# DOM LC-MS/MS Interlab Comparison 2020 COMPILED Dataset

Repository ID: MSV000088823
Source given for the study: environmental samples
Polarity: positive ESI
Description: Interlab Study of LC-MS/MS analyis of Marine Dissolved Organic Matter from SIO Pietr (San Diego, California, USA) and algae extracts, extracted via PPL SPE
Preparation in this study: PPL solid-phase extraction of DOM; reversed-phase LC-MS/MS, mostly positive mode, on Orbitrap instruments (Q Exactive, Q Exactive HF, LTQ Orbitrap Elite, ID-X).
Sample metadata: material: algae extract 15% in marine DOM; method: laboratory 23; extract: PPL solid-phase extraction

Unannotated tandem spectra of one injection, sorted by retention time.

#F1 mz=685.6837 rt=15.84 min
<peaks>
228.8086=34%
297.2806=100%
298.3487=48%
325.2369=22%
327.2914=26%
329.2704=34%
335.2577=40%
342.7098=20%
371.3179=24%
432.3343=27%
</peaks>

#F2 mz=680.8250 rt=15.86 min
<peaks>
245.1397=34%
313.2755=57%
314.2788=12%
342.7089=10%
483.3707=100%
484.3741=30%
501.3814=56%
502.3849=17%
663.4571=31%
664.4612=14%
</peaks>

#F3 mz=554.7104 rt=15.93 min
<peaks>
223.0650=6%
299.0634=3%
313.2757=4%
335.2577=6%
355.0720=16%
356.0712=3%
371.1034=100%
372.1025=25%
372.1086=9%
373.1002=15%
</peaks>

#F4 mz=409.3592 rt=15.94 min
<peaks>
176.9694=12%
223.0650=19%
350.3287=11%
353.2683=25%
356.0717=13%
371.0942=14%
371.1036=100%
372.1030=76%
407.2792=53%
407.3155=23%
</peaks>

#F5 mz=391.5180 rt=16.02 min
<peaks>
149.0242=100%
150.0276=6%
167.0349=72%
168.0383=6%
279.1607=5%
293.2493=3%
335.2577=3%
343.2687=2%
</peaks>

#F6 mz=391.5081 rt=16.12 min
<peaks>
149.0242=100%
150.0276=6%
167.0349=72%
168.0382=6%
176.9694=5%
279.1606=5%
</peaks>
